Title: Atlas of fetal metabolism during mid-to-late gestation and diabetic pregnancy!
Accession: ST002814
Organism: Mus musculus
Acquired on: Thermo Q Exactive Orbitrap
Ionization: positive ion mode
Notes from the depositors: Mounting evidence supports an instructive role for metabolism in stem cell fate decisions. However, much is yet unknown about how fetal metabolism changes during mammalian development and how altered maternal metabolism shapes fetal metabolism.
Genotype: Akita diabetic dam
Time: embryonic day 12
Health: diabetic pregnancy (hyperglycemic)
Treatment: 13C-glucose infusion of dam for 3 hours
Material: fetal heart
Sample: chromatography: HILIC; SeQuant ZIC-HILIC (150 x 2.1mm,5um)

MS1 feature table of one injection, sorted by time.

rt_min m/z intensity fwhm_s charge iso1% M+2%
1.08 283.102 4.7e3 64 - - -
1.08 89.071 4.7e3 27 - - -
1.08 596.289 4.6e3 40 - - -
1.14 461.138 2.1e4 74 - - -
1.25 212.111 1.4e4 17 - - -
1.46 463.782 1.9e5 11 - - -
1.50 149.023 2.2e5 11 - - -
1.55 141.136 2.0e5 19 - - -
1.59 746.603 2.3e5 31 - - -
1.59 280.293 2.2e5 11 - - -
1.59 70.820 2.1e5 33 - - -
1.59 484.347 2.0e5 22 - - -
1.64 375.310 2.3e5 11 - - -
1.64 254.247 2.2e5 31 - - -
1.64 118.065 2.1e5 17 - - -
1.68 105.070 2.3e5 14 - - -
1.68 325.248 2.3e5 17 - - -
1.68 217.171 2.2e5 37 - - -
1.68 153.091 1.8e5 28 - - -
1.68 149.132 1.8e5 19 - - -
1.68 414.320 1.8e5 31 - - -
1.73 213.148 2.2e5 25 - - -
1.73 332.279 1.8e5 28 - - -
1.78 442.351 2.2e5 14 - - -
1.78 267.158 2.0e5 25 - - -
1.83 494.323 2.2e5 11 - - -
1.87 115.075 2.2e5 28 - - -
1.87 203.138 2.1e5 20 - - -
1.87 232.154 2.1e5 17 - - -
1.87 139.111 1.8e5 20 - - -
1.92 185.117 2.0e5 23 - - -
1.96 230.139 2.2e5 171 - - -
1.96 186.112 1.7e5 36 - - -
2.01 302.159 1.4e5 24 - - -
2.05 302.245 1.5e5 29 - - -
2.05 359.315 1.5e5 37 - - -
2.05 304.211 1.0e5 53 - - -
2.11 206.138 1.0e5 37 - - -
2.15 162.058 2.2e5 47 - - -
2.15 194.117 2.0e5 68 - - -
